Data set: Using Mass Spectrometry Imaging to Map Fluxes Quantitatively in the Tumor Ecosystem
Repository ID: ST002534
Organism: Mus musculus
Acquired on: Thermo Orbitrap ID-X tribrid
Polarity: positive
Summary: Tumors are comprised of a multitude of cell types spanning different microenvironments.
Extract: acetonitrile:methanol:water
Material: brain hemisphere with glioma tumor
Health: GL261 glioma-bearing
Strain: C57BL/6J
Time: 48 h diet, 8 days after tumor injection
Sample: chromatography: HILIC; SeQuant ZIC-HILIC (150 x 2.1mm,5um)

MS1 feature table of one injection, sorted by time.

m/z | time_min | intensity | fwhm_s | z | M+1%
85.028 | 2.51 | 8.5e3 | 26 | - | -
235.164 | 2.54 | 3.8e4 | 18 | - | -
233.152 | 2.54 | 1.2e4 | 15 | - | -
108.068 | 2.54 | 5.1e3 | 11 | - | -
137.071 | 2.54 | 4.2e3 | 9 | - | -
268.093 | 2.57 | 3.3e4 | 24 | - | -
123.100 | 2.57 | 1.1e4 | 9 | - | -
141.078 | 2.57 | 9.0e3 | 7 | - | -
145.134 | 2.57 | 8.8e3 | 33 | - | -
236.168 | 2.60 | 4.2e4 | 17 | - | -
155.034 | 2.60 | 3.5e4 | 11 | - | -
119.035 | 2.60 | 3.4e4 | 9 | - | -
130.159 | 2.60 | 3.2e4 | 11 | - | -
194.085 | 2.60 | 3.0e4 | 56 | - | -
138.091 | 2.60 | 2.9e4 | 35 | - | -
269.097 | 2.60 | 2.1e4 | 22 | - | -
372.078 | 2.60 | 1.9e4 | 22 | - | -
111.055 | 2.60 | 1.5e4 | 15 | - | -
236.164 | 2.60 | 1.5e4 | 9 | - | -
201.036 | 2.60 | 1.3e4 | 7 | - | -
195.123 | 2.60 | 1.3e4 | 52 | - | -
80.045 | 2.60 | 1.3e4 | 20 | - | -
85.028 | 2.60 | 1.2e4 | 9 | - | -
479.192 | 2.63 | 6.5e4 | 18 | 1 | 38
173.478 | 2.63 | 5.5e4 | 22 | - | -
136.059 | 2.63 | 5.3e4 | 13 | - | -
67.026 | 2.63 | 4.4e4 | 18 | - | -
450.055 | 2.63 | 2.7e4 | 11 | - | -
158.154 | 2.63 | 2.3e4 | 15 | - | -
482.201 | 2.63 | 1.7e4 | 11 | - | -
139.050 | 2.63 | 1.5e4 | 17 | - | -
173.081 | 2.63 | 9.2e3 | 22 | - | -
67.778 | 2.63 | 6.3e3 | 22 | - | -
183.029 | 2.63 | 6.1e3 | 13 | - | -
132.138 | 2.63 | 5.1e3 | 18 | - | -
104.037 | 2.66 | 6.1e4 | 123 | - | -
137.059 | 2.66 | 5.4e4 | 15 | - | -
484.209 | 2.66 | 3.7e4 | 15 | 1 | 36
68.280 | 2.66 | 2.5e4 | 15 | - | -
214.091 | 2.66 | 2.3e4 | 62 | - | -
106.052 | 2.66 | 2.1e4 | 11 | - | -
90.091 | 2.66 | 1.7e4 | 11 | - | -
483.205 | 2.66 | 1.6e4 | 15 | - | -
346.081 | 2.66 | 1.6e4 | 16 | - | -
121.086 | 2.66 | 1.5e4 | 30 | - | -
100.076 | 2.66 | 1.5e4 | 26 | - | -
455.071 | 2.66 | 1.4e4 | 16 | - | -
90.021 | 2.66 | 1.3e4 | 13 | - | -
67.276 | 2.66 | 1.3e4 | 11 | - | -
150.112 | 2.66 | 1.2e4 | 13 | - | -
528.032 | 2.66 | 1.2e4 | 7 | - | -
89.060 | 2.66 | 1.1e4 | 30 | - | -
93.045 | 2.66 | 1.1e4 | 20 | - | -
377.094 | 2.66 | 1.1e4 | 22 | - | -
123.080 | 2.66 | 1.1e4 | 35 | - | -
116.037 | 2.66 | 1.0e4 | 18 | - | -
82.048 | 2.66 | 1.0e4 | 18 | - | -
120.038 | 2.66 | 9.7e3 | 13 | - | -
130.086 | 2.66 | 9.0e3 | 30 | - | -
68.029 | 2.66 | 8.7e3 | 13 | - | -
214.253 | 2.66 | 7.9e3 | 39 | - | -
203.086 | 2.69 | 2.0e4 | 24 | - | -
268.091 | 2.69 | 2.0e4 | 11 | - | -
171.149 | 2.69 | 6.8e3 | 33 | - | -
68.530 | 2.69 | 6.5e3 | 13 | - | -
131.118 | 2.69 | 6.1e3 | 30 | - | -
67.527 | 2.69 | 6.0e3 | 16 | - | -
268.080 | 2.69 | 5.8e3 | 13 | - | -
268.095 | 2.72 | 7.0e4 | 22 | - | -
116.143 | 2.72 | 1.2e4 | 28 | - | -
112.050 | 2.72 | 1.0e4 | 16 | - | -
121.966 | 2.72 | 9.2e3 | 9 | - | -
103.075 | 2.75 | 1.0e4 | 31 | - | -
92.032 | 2.75 | 9.3e3 | 20 | - | -
138.062 | 2.75 | 7.8e3 | 15 | - | -
764.521 | 2.75 | 7.5e3 | 15 | - | -
123.964 | 2.75 | 6.0e3 | 21 | - | -
166.086 | 2.75 | 5.7e3 | 7 | - | -
74.096 | 2.75 | 5.2e3 | 13 | - | -
212.092 | 2.78 | 2.8e4 | 16 | 1 | 22
133.063 | 2.78 | 1.5e4 | 71 | - | -
199.180 | 2.78 | 9.2e3 | 9 | - | -
115.063 | 2.78 | 6.8e3 | 17 | - | -
749.531 | 2.78 | 6.7e3 | 32 | - | -
206.154 | 2.78 | 6.5e3 | 38 | - | -
118.123 | 2.78 | 6.4e3 | 13 | - | -
75.010 | 2.78 | 6.2e3 | 11 | - | -
117.032 | 2.78 | 6.1e3 | 24 | - | -
276.144 | 2.78 | 5.7e3 | 28 | - | -
783.572 | 2.78 | 5.7e3 | 47 | - | -
114.091 | 2.81 | 1.6e4 | 13 | - | -
112.051 | 2.81 | 1.4e4 | 28 | - | -
90.091 | 2.81 | 1.1e4 | 26 | - | -
123.100 | 2.81 | 1.1e4 | 13 | - | -
118.086 | 2.81 | 9.5e3 | 41 | - | -
230.139 | 2.81 | 8.7e3 | 13 | - | -
108.068 | 2.81 | 5.1e3 | 11 | - | -
102.128 | 2.84 | 3.3e4 | 45 | - | -
227.125 | 2.84 | 8.3e3 | 8 | - | -
86.060 | 2.84 | 7.7e3 | 30 | - | -
130.049 | 2.84 | 7.7e3 | 9 | - | -
368.352 | 2.84 | 7.6e3 | 15 | - | -
141.066 | 2.84 | 6.9e3 | 9 | - | -
74.060 | 2.84 | 4.1e3 | 8 | - | -
163.133 | 2.84 | 3.4e3 | 43 | - | -
540.437 | 2.87 | 2.7e4 | 15 | 1 | 27
138.091 | 2.87 | 1.8e4 | 9 | - | -
325.154 | 2.87 | 9.2e3 | 13 | - | -
210.134 | 2.87 | 7.2e3 | 17 | - | -
91.054 | 2.87 | 5.5e3 | 9 | - | -
777.562 | 2.87 | 5.3e3 | 34 | - | -
774.543 | 2.87 | 3.9e3 | 23 | - | -
218.133 | 2.90 | 1.5e4 | 39 | - | -
427.369 | 2.90 | 1.2e4 | 8 | - | -
118.065 | 2.90 | 7.7e3 | 15 | - | -
107.060 | 2.90 | 7.4e3 | 17 | - | -
415.211 | 2.90 | 4.7e3 | 15 | - | -
773.628 | 2.90 | 4.2e3 | 39 | - | -
126.065 | 2.90 | 3.9e3 | 11 | - | -
835.604 | 2.90 | 3.8e3 | 25 | - | -
166.072 | 2.94 | 1.9e4 | 8 | - | -
150.112 | 2.94 | 1.1e4 | 15 | - | -
220.100 | 2.94 | 8.7e3 | 13 | - | -
128.071 | 2.94 | 7.3e3 | 25 | - | -
172.116 | 2.94 | 5.3e3 | 11 | - | -
103.956 | 2.94 | 4.3e3 | 19 | - | -
775.635 | 2.94 | 4.0e3 | 21 | - | -
97.065 | 2.94 | 3.2e3 | 19 | - | -
212.092 | 2.97 | 4.8e4 | 15 | - | -
126.066 | 2.97 | 1.8e4 | 17 | - | -
239.102 | 2.97 | 6.3e3 | 23 | - | -
736.576 | 2.97 | 5.4e3 | 21 | - | -
770.618 | 2.97 | 5.4e3 | 26 | - | -
737.580 | 2.97 | 5.4e3 | 15 | - | -
280.194 | 2.97 | 5.0e3 | 23 | - | -
118.123 | 2.97 | 5.0e3 | 11 | - | -
155.045 | 2.97 | 4.7e3 | 17 | - | -
168.069 | 2.97 | 4.1e3 | 23 | - | -
276.176 | 2.97 | 3.8e3 | 13 | - | -
536.165 | 2.97 | 3.5e3 | 26 | - | -
185.117 | 2.97 | 3.5e3 | 13 | - | -
256.118 | 2.97 | 3.4e3 | 23 | - | -
218.135 | 3.00 | 4.1e4 | 11 | - | -
166.086 | 3.00 | 1.6e4 | 13 | - | -
89.060 | 3.00 | 8.0e3 | 10 | - | -
199.180 | 3.00 | 5.9e3 | 17 | - | -
148.097 | 3.00 | 5.6e3 | 10 | - | -
765.601 | 3.00 | 3.7e3 | 21 | - | -
680.480 | 3.00 | 3.0e3 | 15 | - | -
276.180 | 3.03 | 5.5e4 | 25 | 1 | 19
123.055 | 3.03 | 4.8e4 | 25 | - | -
146.980 | 3.03 | 3.1e4 | 26 | - | -
127.073 | 3.03 | 2.6e4 | 19 | - | -
130.159 | 3.03 | 2.6e4 | 28 | - | -
138.091 | 3.03 | 2.3e4 | 28 | - | -
137.044 | 3.03 | 2.2e4 | 8 | - | -
190.107 | 3.03 | 1.6e4 | 30 | - | -
330.060 | 3.03 | 1.2e4 | 19 | 1 | 29
116.143 | 3.03 | 1.1e4 | 11 | - | -
666.586 | 3.03 | 1.1e4 | 70 | - | -
427.369 | 3.03 | 1.1e4 | 17 | - | -
168.079 | 3.03 | 1.0e4 | 13 | - | -
83.060 | 3.03 | 1.0e4 | 25 | - | -
449.360 | 3.03 | 9.8e3 | 15 | - | -
193.143 | 3.03 | 9.7e3 | 15 | - | -
274.165 | 3.03 | 9.5e3 | 23 | - | -
746.222 | 3.03 | 8.5e3 | 13 | 1 | 49
206.045 | 3.03 | 7.5e3 | 13 | - | -
90.021 | 3.03 | 6.5e3 | 10 | - | -
530.442 | 3.03 | 6.2e3 | 17 | - | -
99.055 | 3.03 | 6.0e3 | 15 | - | -
807.572 | 3.03 | 5.8e3 | 32 | - | -
732.610 | 3.03 | 5.7e3 | 60 | - | -
787.604 | 3.03 | 5.6e3 | 23 | - | -
108.068 | 3.03 | 5.5e3 | 32 | - | -
80.024 | 3.03 | 5.0e3 | 26 | - | -
472.436 | 3.03 | 4.9e3 | 19 | - | -
728.558 | 3.03 | 4.7e3 | 23 | - | -
774.632 | 3.03 | 4.7e3 | 19 | - | -
125.107 | 3.03 | 4.6e3 | 25 | - | -
745.219 | 3.03 | 4.4e3 | 11 | - | -
235.913 | 3.03 | 3.6e3 | 19 | - | -
444.332 | 3.03 | 3.5e3 | 13 | - | -
494.192 | 3.03 | 3.5e3 | 10 | - | -
766.604 | 3.03 | 3.4e3 | 17 | - | -
198.149 | 3.03 | 3.2e3 | 13 | - | -
90.055 | 3.03 | 3.2e3 | 10 | - | -
391.961 | 3.03 | 3.0e3 | 11 | - | -
240.142 | 3.03 | 2.8e3 | 15 | - | -
105.045 | 3.06 | 5.4e4 | 86 | - | -
166.072 | 3.06 | 5.2e4 | 13 | - | -
80.049 | 3.06 | 3.6e4 | 47 | 1 | 8
194.085 | 3.06 | 2.2e4 | 32 | - | -
167.076 | 3.06 | 1.5e4 | 13 | 1 | 18
114.091 | 3.06 | 1.4e4 | 13 | - | -
219.138 | 3.06 | 1.2e4 | 19 | - | -
74.060 | 3.06 | 1.1e4 | 15 | - | -
271.092 | 3.06 | 1.0e4 | 15 | - | -
100.076 | 3.06 | 9.4e3 | 13 | - | -
145.134 | 3.06 | 9.0e3 | 25 | - | -
752.559 | 3.06 | 7.9e3 | 38 | - | -
130.086 | 3.06 | 7.0e3 | 23 | - | -
84.044 | 3.06 | 6.9e3 | 8 | - | -
107.060 | 3.06 | 6.5e3 | 10 | - | -
363.148 | 3.06 | 6.0e3 | 28 | - | -
169.082 | 3.06 | 5.7e3 | 15 | - | -
335.076 | 3.06 | 5.3e3 | 17 | - | -
196.083 | 3.06 | 4.1e3 | 11 | - | -
86.096 | 3.06 | 3.9e3 | 13 | - | -
257.149 | 3.06 | 3.2e3 | 13 | - | -
136.076 | 3.06 | 2.9e3 | 17 | - | -
158.154 | 3.09 | 1.1e4 | 28 | - | -
158.118 | 3.09 | 9.9e3 | 19 | - | -
230.105 | 3.09 | 9.8e3 | 15 | - | -
103.075 | 3.09 | 8.2e3 | 19 | - | -
301.118 | 3.09 | 7.9e3 | 26 | - | -
276.109 | 3.09 | 7.6e3 | 11 | - | -
469.938 | 3.09 | 7.2e3 | 19 | - | -
123.964 | 3.09 | 6.6e3 | 8 | - | -
87.044 | 3.09 | 5.5e3 | 49 | - | -
116.037 | 3.09 | 5.4e3 | 11 | - | -
175.070 | 3.09 | 5.3e3 | 19 | - | -
88.076 | 3.09 | 5.1e3 | 21 | - | -
105.040 | 3.09 | 4.2e3 | 30 | - | -
193.133 | 3.09 | 3.9e3 | 15 | - | -
809.580 | 3.09 | 3.8e3 | 23 | - | -
192.138 | 3.09 | 3.6e3 | 28 | - | -
334.073 | 3.09 | 3.5e3 | 13 | - | -
194.117 | 3.09 | 3.4e3 | 23 | - | -
213.074 | 3.09 | 3.3e3 | 13 | - | -
180.102 | 3.09 | 3.0e3 | 13 | - | -
228.098 | 3.13 | 4.2e4 | 21 | - | -
166.086 | 3.13 | 1.9e4 | 13 | - | -
131.053 | 3.13 | 1.8e4 | 15 | - | -
231.108 | 3.13 | 1.3e4 | 17 | - | -
229.101 | 3.13 | 1.3e4 | 21 | - | -
119.035 | 3.13 | 8.8e3 | 13 | - | -
89.060 | 3.13 | 7.9e3 | 9 | - | -
184.060 | 3.13 | 7.8e3 | 21 | - | -
188.074 | 3.13 | 6.7e3 | 11 | - | -
118.086 | 3.13 | 6.0e3 | 26 | - | -
86.051 | 3.13 | 5.7e3 | 17 | - | -
118.123 | 3.13 | 5.7e3 | 8 | - | -
526.218 | 3.13 | 4.0e3 | 17 | - | -
310.176 | 3.13 | 3.9e3 | 15 | - | -
152.057 | 3.13 | 3.9e3 | 21 | - | -
172.097 | 3.13 | 3.8e3 | 25 | - | -
156.077 | 3.13 | 3.5e3 | 15 | - | -
250.051 | 3.13 | 3.2e3 | 9 | - | -
138.047 | 3.16 | 8.3e4 | 8 | 1 | 18
219.098 | 3.16 | 3.5e4 | 21 | - | -
93.045 | 3.16 | 1.1e4 | 32 | - | -
110.071 | 3.16 | 1.1e4 | 19 | - | -
186.067 | 3.16 | 9.9e3 | 15 | - | -
246.096 | 3.16 | 9.8e3 | 19 | - | -
187.071 | 3.16 | 8.0e3 | 17 | - | -
226.121 | 3.16 | 5.9e3 | 26 | - | -
456.116 | 3.16 | 5.9e3 | 36 | - | -
247.100 | 3.16 | 5.8e3 | 13 | - | -
474.126 | 3.16 | 5.5e3 | 34 | - | -
188.070 | 3.16 | 5.2e3 | 23 | - | -
111.055 | 3.16 | 5.0e3 | 13 | - | -
274.092 | 3.16 | 4.3e3 | 17 | - | -
172.133 | 3.16 | 4.0e3 | 15 | - | -
205.081 | 3.16 | 3.7e3 | 19 | - | -
790.558 | 3.16 | 3.0e3 | 17 | - | -
450.363 | 3.16 | 2.9e3 | 21 | - | -
138.043 | 3.19 | 3.6e4 | 7 | - | -
223.111 | 3.19 | 3.2e4 | 21 | - | -
150.112 | 3.19 | 1.9e4 | 13 | - | -
244.264 | 3.19 | 1.2e4 | 23 | - | -
132.102 | 3.19 | 1.0e4 | 23 | - | -
347.124 | 3.19 | 8.1e3 | 17 | - | -
199.180 | 3.19 | 6.1e3 | 20 | - | -
771.621 | 3.19 | 5.1e3 | 17 | - | -
772.624 | 3.19 | 5.0e3 | 9 | - | -
191.103 | 3.19 | 5.0e3 | 24 | - | -
776.638 | 3.19 | 3.6e3 | 11 | - | -
113.071 | 3.19 | 3.5e3 | 24 | - | -
190.080 | 3.19 | 3.3e3 | 9 | - | -
140.054 | 3.22 | 6.8e4 | 7 | - | -
332.331 | 3.22 | 5.3e4 | 51 | 1 | 25
439.353 | 3.22 | 4.8e4 | 37 | 1 | 27
221.104 | 3.22 | 4.8e4 | 21 | - | -
220.101 | 3.22 | 4.6e4 | 21 | - | -
222.108 | 3.22 | 4.5e4 | 21 | - | -
239.106 | 3.22 | 2.1e4 | 26 | - | -
224.114 | 3.22 | 2.1e4 | 21 | - | -
110.035 | 3.22 | 1.9e4 | 7 | - | -
106.053 | 3.22 | 1.6e4 | 39 | - | -
241.079 | 3.22 | 1.6e4 | 19 | - | -
225.118 | 3.22 | 1.6e4 | 19 | - | -
85.028 | 3.22 | 1.5e4 | 11 | - | -
133.060 | 3.22 | 1.1e4 | 17 | - | -
123.100 | 3.22 | 1.0e4 | 28 | - | -
185.064 | 3.22 | 9.8e3 | 22 | - | -
84.044 | 3.22 | 9.7e3 | 13 | - | -
217.118 | 3.22 | 8.1e3 | 7 | - | -
134.063 | 3.22 | 7.6e3 | 13 | - | -
190.090 | 3.22 | 7.4e3 | 21 | - | -
230.158 | 3.22 | 6.7e3 | 15 | - | -
121.042 | 3.22 | 6.3e3 | 17 | - | -
107.060 | 3.22 | 5.7e3 | 13 | - | -
342.336 | 3.22 | 5.6e3 | 45 | - | -
159.065 | 3.22 | 5.4e3 | 19 | - | -
162.037 | 3.22 | 5.3e3 | 7 | - | -
173.128 | 3.22 | 5.1e3 | 19 | - | -
214.078 | 3.22 | 3.8e3 | 17 | - | -
449.010 | 3.22 | 3.4e3 | 9 | - | -
657.235 | 3.22 | 3.3e3 | 34 | - | -
111.038 | 3.22 | 3.3e3 | 9 | - | -
202.090 | 3.22 | 3.3e3 | 11 | - | -
198.087 | 3.25 | 3.0e4 | 22 | - | -
243.086 | 3.25 | 1.9e4 | 19 | - | -
244.090 | 3.25 | 1.9e4 | 17 | - | -
130.050 | 3.25 | 1.8e4 | 19 | - | -
242.083 | 3.25 | 1.7e4 | 22 | - | -
245.093 | 3.25 | 1.4e4 | 19 | - | -
200.094 | 3.25 | 9.0e3 | 21 | - | -
85.048 | 3.25 | 8.7e3 | 19 | - | -
205.126 | 3.25 | 8.1e3 | 9 | - | -
189.087 | 3.25 | 8.1e3 | 13 | - | -
241.151 | 3.25 | 8.0e3 | 24 | - | -
199.091 | 3.25 | 7.8e3 | 19 | - | -
120.039 | 3.25 | 6.6e3 | 15 | - | -
191.081 | 3.25 | 4.3e3 | 11 | - | -
204.078 | 3.25 | 3.9e3 | 26 | - | -
152.082 | 3.25 | 3.2e3 | 21 | - | -
335.006 | 3.25 | 3.1e3 | 17 | - | -
159.028 | 3.28 | 6.5e4 | 19 | 1 | 20
81.044 | 3.28 | 4.8e4 | 5 | - | -
119.035 | 3.28 | 2.9e4 | 15 | - | -
275.091 | 3.28 | 1.7e4 | 13 | - | -
192.097 | 3.28 | 1.5e4 | 9 | - | -
276.094 | 3.28 | 1.3e4 | 15 | - | -
159.026 | 3.28 | 1.3e4 | 11 | - | -
206.129 | 3.28 | 7.3e3 | 17 | - | -
240.109 | 3.28 | 7.2e3 | 22 | - | -
277.097 | 3.28 | 7.1e3 | 15 | - | -
161.092 | 3.28 | 6.5e3 | 11 | - | -
104.107 | 3.28 | 6.0e3 | 28 | - | -
227.069 | 3.28 | 5.6e3 | 19 | - | -
221.101 | 3.28 | 5.0e3 | 15 | - | -
175.002 | 3.28 | 4.8e3 | 13 | - | -
189.077 | 3.28 | 4.5e3 | 20 | - | -
137.033 | 3.28 | 4.4e3 | 13 | - | -
138.030 | 3.28 | 4.0e3 | 15 | - | -
194.103 | 3.28 | 4.0e3 | 21 | - | -
200.092 | 3.28 | 4.0e3 | 24 | - | -
137.057 | 3.28 | 3.9e3 | 19 | - | -
106.040 | 3.28 | 3.5e3 | 19 | - | -
278.101 | 3.28 | 3.4e3 | 9 | - | -
137.054 | 3.28 | 3.4e3 | 20 | - | -
138.043 | 3.31 | 5.7e4 | 19 | - | -
273.084 | 3.31 | 4.5e4 | 13 | - | -
229.155 | 3.31 | 4.2e4 | 22 | - | -
110.035 | 3.31 | 2.3e4 | 11 | - | -
274.088 | 3.31 | 2.2e4 | 13 | - | -
130.159 | 3.31 | 2.1e4 | 13 | - | -
112.051 | 3.31 | 1.9e4 | 13 | - | -
221.092 | 3.31 | 1.8e4 | 11 | - | -
85.028 | 3.31 | 1.3e4 | 11 | - | -
83.060 | 3.31 | 9.7e3 | 20 | - | -
90.091 | 3.31 | 9.5e3 | 15 | - | -
94.040 | 3.31 | 8.5e3 | 9 | - | -
86.051 | 3.31 | 7.4e3 | 13 | - | -
162.038 | 3.31 | 6.9e3 | 11 | - | -
295.066 | 3.31 | 6.7e3 | 13 | - | -
74.096 | 3.31 | 6.0e3 | 22 | - | -
197.058 | 3.31 | 4.3e3 | 15 | - | -
296.069 | 3.31 | 3.9e3 | 11 | - | -
754.222 | 3.31 | 3.7e3 | 19 | - | -
203.082 | 3.34 | 1.6e4 | 13 | - | -
187.108 | 3.34 | 1.0e4 | 9 | - | -
140.050 | 3.34 | 9.3e3 | 13 | - | -
752.215 | 3.34 | 7.9e3 | 20 | - | -
563.417 | 3.34 | 7.7e3 | 19 | - | -
132.102 | 3.34 | 7.4e3 | 11 | - | -
173.064 | 3.34 | 5.9e3 | 15 | - | -
87.054 | 3.34 | 4.4e3 | 22 | - | -
113.054 | 3.34 | 3.8e3 | 13 | - | -
203.139 | 3.34 | 3.2e3 | 36 | - | -
190.090 | 3.37 | 2.9e4 | 9 | - | -
132.057 | 3.37 | 2.6e4 | 11 | - | -
130.050 | 3.37 | 2.1e4 | 7 | - | -
194.104 | 3.37 | 2.0e4 | 7 | - | -
232.102 | 3.37 | 6.2e3 | 13 | - | -
172.059 | 3.37 | 3.8e3 | 20 | - | -
177.077 | 3.37 | 3.5e3 | 9 | - | -
233.106 | 3.37 | 3.4e3 | 17 | - | -
202.144 | 3.37 | 3.3e3 | 11 | - | -
124.087 | 3.37 | 3.0e3 | 9 | - | -
746.607 | 3.37 | 3.0e3 | 36 | - | -
112.041 | 3.37 | 2.9e3 | 11 | - | -
93.040 | 3.40 | 3.1e4 | 19 | - | -
189.087 | 3.40 | 2.7e4 | 11 | - | -
141.057 | 3.40 | 2.1e4 | 11 | - | -
282.191 | 3.40 | 1.8e4 | 34 | - | -
226.082 | 3.40 | 1.6e4 | 19 | - | -
93.045 | 3.40 | 1.1e4 | 22 | - | -
